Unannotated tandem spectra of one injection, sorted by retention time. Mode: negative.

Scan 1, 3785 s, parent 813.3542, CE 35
373.1758|8, 383.3279|5, 399.1072|6, 423.1313|6, 429.4315|5
485.3611|5, 587.2484|14, 605.3620|5, 623.3612|18, 631.2437|5
639.2368|24, 651.5693|6, 659.0976|6, 660.8852|5, 661.5976|5
663.9185|6, 665.7387|6, 667.5624|5, 697.2435|34, 699.3732|6
707.6442|6, 715.3321|7, 727.2266|10, 735.1394|10, 737.2534|8
743.4232|8, 753.0362|5, 755.2994|8, 769.2672|5, 771.1601|100
779.3416|8, 781.6047|5, 782.8525|6, 785.5534|5, 796.8056|26
797.5197|24

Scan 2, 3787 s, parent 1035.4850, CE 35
309.2048|21, 333.0120|3, 359.0785|5, 377.3381|11, 378.2126|11
473.2672|5, 563.9733|5, 605.2672|6, 660.5554|6, 694.9618|4
698.2261|10, 755.3052|3, 812.4696|5, 860.5294|10, 880.5090|5
905.5632|11, 906.3400|9, 955.5265|7, 956.4026|8, 960.2997|4
973.6573|37, 974.5157|78, 982.5283|6, 992.3018|8, 999.4823|7
1000.4790|49, 1017.7628|24, 1018.3818|100

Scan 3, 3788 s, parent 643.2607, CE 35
545.2523|24, 596.8781|3, 599.3111|100, 601.1091|11, 611.2263|12
625.1832|5

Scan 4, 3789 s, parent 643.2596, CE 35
545.1298|6, 567.3939|4, 599.3222|100, 601.2624|3, 611.2300|12
625.3231|6

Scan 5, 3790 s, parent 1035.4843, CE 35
309.0558|17, 310.1234|12, 311.2564|12, 353.1513|8, 453.3086|11
474.2440|6, 506.2449|6, 562.9308|7, 587.1655|7, 588.1211|5
695.3455|6, 697.5984|6, 698.9281|6, 700.4725|8, 793.2108|11
843.3154|5, 845.3136|10, 879.9164|32, 885.4038|15, 891.4008|11
907.4602|14, 927.5503|10, 949.5499|5, 951.0195|6, 956.1550|4
957.5483|10, 963.4694|5, 975.5503|74, 976.8756|4, 983.1276|16
993.4360|20, 1001.2598|24, 1015.7487|9, 1018.7408|6, 1019.3995|100
1022.4905|11

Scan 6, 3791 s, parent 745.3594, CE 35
211.0515|8, 237.2033|19, 253.2190|3, 403.4583|4, 429.4075|4
447.4752|7, 449.2808|3, 507.1574|27, 508.3495|39, 509.2738|10
517.4584|5, 587.5401|5, 605.3405|3, 613.0604|11, 620.9586|5
623.3211|11, 625.5854|3, 626.9107|4, 649.2379|4, 655.5154|5
657.1207|10, 660.2556|5, 661.1918|6, 667.5460|10, 681.0714|100
683.2216|3, 698.8591|24, 699.7775|6, 701.1449|34, 711.2897|64
714.0869|6, 722.8666|8, 726.3239|6, 727.2696|18

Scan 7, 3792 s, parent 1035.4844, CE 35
309.0948|55, 310.0303|24, 311.0461|37, 379.2943|6, 472.9064|4
501.1509|7, 557.3804|6, 587.0607|9, 665.9960|6, 698.5851|21
706.8543|4, 717.2874|16, 743.2642|17, 761.5728|9, 794.6805|6
844.8689|3, 865.0565|6, 871.3844|10, 872.3875|5, 875.7098|12
903.4186|6, 907.3186|18, 954.8499|4, 957.4413|23, 965.7568|5
975.4717|100, 977.2129|9, 983.4456|5, 993.3120|11, 1001.3461|52
1002.1943|17, 1019.0992|89, 1019.8661|26, 1023.5540|8

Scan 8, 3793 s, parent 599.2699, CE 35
268.1612|5, 399.1938|8, 407.1467|3, 417.1917|7, 423.0703|4
425.2388|4, 431.1719|10, 437.3460|6, 465.5701|5, 481.3738|5
495.2531|12, 499.5662|7, 512.9465|7, 527.2802|18, 537.3897|5
539.2249|15, 549.1413|7, 553.2245|14, 555.1347|100, 563.1451|91
567.0794|10, 575.9373|3, 579.2241|3, 581.2107|43, 581.8194|9
584.5909|9

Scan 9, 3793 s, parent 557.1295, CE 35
448.4243|3, 513.3613|52, 514.2589|100, 535.4592|7, 539.2911|8

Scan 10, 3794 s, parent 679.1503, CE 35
406.2629|4, 439.4456|4, 575.3708|3, 602.9231|4, 635.0961|100
646.0729|3, 647.3821|12, 661.1746|9

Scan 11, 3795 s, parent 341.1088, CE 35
113.0408|10, 118.9860|17, 125.0517|3, 130.8783|6, 142.9898|11
161.0019|12, 174.9298|10, 179.0378|100, 279.2332|10, 283.1593|5
295.2672|7, 296.6932|4, 297.3112|18, 313.1663|33, 322.2084|8
323.1802|44, 325.3578|11, 326.2955|3

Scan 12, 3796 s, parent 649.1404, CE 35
314.0778|4, 335.3311|3, 401.1491|4, 417.1236|13, 445.0339|5
447.1933|5, 475.3307|6, 489.3809|6, 491.3187|4, 567.3687|6
587.2289|3, 588.4446|9, 589.3091|13, 590.7772|6, 604.2966|12
605.3000|27, 606.2439|18, 607.2158|100, 609.2800|12, 612.4976|15
618.4780|8, 619.2675|8, 623.3126|6, 630.9011|3, 633.0598|25
633.7059|4, 636.3325|13

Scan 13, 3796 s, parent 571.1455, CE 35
187.0162|5, 375.1248|5, 407.2348|4, 427.2783|13, 439.5226|3
453.2210|9, 471.1324|100, 495.0705|19, 510.3967|3, 523.9151|4
525.0347|4, 526.6873|10, 527.3453|14, 539.1070|79, 553.2114|5

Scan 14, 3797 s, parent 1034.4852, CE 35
290.2229|7, 308.0110|92, 376.0742|9, 442.9482|4, 665.1407|8
697.5197|10, 723.2449|8, 759.3424|5, 792.6017|8, 796.5981|5
805.2722|5, 814.6443|7, 842.4053|8, 872.6095|11, 902.4957|4
904.6866|22, 918.2950|10, 928.1144|8, 948.5179|12, 954.5240|10
956.5874|4, 961.3876|4, 962.9777|4, 964.3085|4, 972.4845|54
980.0094|10, 980.6460|25, 990.4174|20, 998.2827|50, 1002.6007|3
1012.6277|12, 1016.2059|100

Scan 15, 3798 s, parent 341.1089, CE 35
100.8903|7, 112.9558|9, 119.0084|19, 130.9080|7, 143.0158|18
153.1304|4, 160.9693|9, 174.9708|18, 178.9588|100, 185.0656|4
193.0323|3, 253.0438|4, 279.1686|11, 281.0160|3, 283.1932|5
295.3165|13, 297.1168|26, 298.3002|5, 305.2177|5, 311.1349|3
313.1276|61, 320.9606|3, 322.3610|9, 323.2356|53, 325.1939|7
325.9226|9

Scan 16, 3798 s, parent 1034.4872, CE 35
307.1251|4, 308.0432|100, 376.1223|4, 676.6421|7, 697.2726|4
703.8330|16, 803.9742|16, 829.2588|4, 842.6766|23, 899.9896|13
903.9899|7, 904.7316|5, 954.1779|8, 972.3611|89, 973.0833|4
974.5905|10, 980.4301|9, 990.4417|4, 998.3115|41, 1016.3828|63

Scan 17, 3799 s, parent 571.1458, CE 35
186.9862|6, 307.0995|5, 407.1131|5, 427.1337|17, 453.1107|6
471.1347|100, 495.1713|14, 524.6650|5, 525.4220|4, 527.1647|18
538.9653|90, 552.7994|4, 553.4330|5

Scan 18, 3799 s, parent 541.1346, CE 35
349.0933|4, 455.1617|8, 494.7181|9, 495.5535|8, 496.4771|4
497.1960|100, 523.3229|11

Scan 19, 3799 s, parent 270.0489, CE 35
149.0398|33, 150.1702|17, 151.0606|21, 159.0431|8, 168.9308|5
181.0699|21, 183.0950|21, 184.1093|7, 185.0068|6, 186.1466|3
197.0997|5, 198.0154|4, 201.1096|26, 202.1338|9, 225.0244|100
226.0648|68, 227.0618|24, 228.0787|12, 241.2061|6, 242.0126|3
251.3145|9

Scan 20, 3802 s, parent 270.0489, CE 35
116.9651|6, 148.9346|44, 150.0298|12, 151.0708|26, 151.9292|3
159.0365|6, 160.1393|4, 180.2193|4, 181.0336|13, 182.0513|9
183.0912|18, 184.1207|4, 197.1290|14, 198.0559|4, 201.0811|27
202.0208|12, 225.1076|100, 226.0424|63, 227.1149|20, 228.0786|8
241.1559|11, 251.1436|7, 252.1705|4, 270.0473|39

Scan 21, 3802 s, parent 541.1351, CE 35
362.3223|4, 495.2437|15, 497.1201|100, 505.0552|4, 523.0895|14

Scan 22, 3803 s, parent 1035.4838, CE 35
308.3134|16, 309.1989|100, 377.0620|4, 723.2522|5, 905.3610|8
955.4821|10, 972.6659|6, 973.4176|31, 981.3777|7, 998.5756|4
999.3193|20, 1016.7893|9, 1017.4200|51

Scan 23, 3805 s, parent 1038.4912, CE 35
307.0945|12, 310.0211|40, 311.0652|100, 311.8085|6, 459.3361|13
501.3087|11, 587.1327|15, 606.0411|17, 639.4225|6, 690.0320|16
725.9160|17, 726.6372|12, 846.4150|9, 849.3503|6, 855.9187|15
871.3378|6, 876.4879|19, 892.1232|6, 908.4550|20, 909.5162|31
930.8953|21, 956.2793|20, 976.4263|51, 1020.2058|70, 1022.8037|6

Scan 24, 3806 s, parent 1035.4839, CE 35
308.2134|21, 309.1646|100, 697.4074|4, 842.7823|3, 905.4130|15
954.8715|3, 973.2742|40, 981.5084|5, 999.4719|21, 1017.1508|48
1017.7744|4

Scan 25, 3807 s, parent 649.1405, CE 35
208.1406|5, 467.3795|3, 474.3304|3, 587.4117|7, 589.2717|4
606.2134|100, 612.1212|4, 614.0050|5, 629.0339|5, 631.1246|5
632.1957|5

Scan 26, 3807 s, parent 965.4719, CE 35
319.1881|23, 337.2635|22, 363.2311|5, 393.2592|8, 407.0593|4
411.4348|3, 525.3637|3, 555.2090|10, 573.3289|7, 587.1532|18
587.8669|5, 588.6949|4, 599.1597|7, 605.4877|6, 661.4411|3
705.4891|6, 845.4299|7, 859.5826|8, 876.8975|9, 877.5513|100
903.4427|6, 921.4073|29, 923.4177|3, 945.9321|6, 947.2503|12

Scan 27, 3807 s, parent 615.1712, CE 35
235.0472|4, 307.0727|16, 325.1374|5, 349.2275|6, 407.4323|4
424.9219|5, 427.2359|53, 451.2357|13, 469.1290|68, 471.2451|100
509.2921|20, 513.1108|20, 527.3599|7, 529.3543|3, 531.1302|4
543.4429|5, 551.3541|4, 553.2449|19, 568.9694|12, 571.1584|24
577.2551|4, 597.2175|5

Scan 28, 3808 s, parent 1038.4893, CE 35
309.1230|66, 310.2133|81, 311.0862|25, 367.2174|10, 433.2430|14
448.0814|34, 452.4168|30, 640.3733|8, 662.5276|22, 708.1035|46
841.1312|10, 871.4764|8, 976.3845|45, 978.0162|9, 994.4338|24
1002.4762|24, 1020.3552|100

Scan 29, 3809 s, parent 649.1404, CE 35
503.2169|5, 606.1819|100, 628.7932|3, 632.0280|10

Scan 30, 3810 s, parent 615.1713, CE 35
207.1745|3, 211.1849|5, 279.0543|9, 307.2097|15, 325.1542|3
348.9898|4, 353.1768|5, 367.0977|5, 389.2601|10, 407.2797|11
425.2200|9, 427.1979|25, 451.1169|9, 452.9934|5, 469.2095|100
471.1310|94, 471.7819|6, 509.1931|7, 513.0693|26, 529.2745|3
553.0670|13, 571.2265|13, 577.1124|5, 579.4598|4, 593.0641|4
596.8334|5, 597.4608|8

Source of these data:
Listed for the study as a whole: Petroselinum crispum, blank sample
Instrument: LTQ-FT (Thermo Fisher Scientific)
Sample: cultivar: Paramount; tissue: shoot; treatment: greenhouse grown, 15N labeled; organism: Petroselinum crispum
Data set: LC-MS analysis of parsley
Accession: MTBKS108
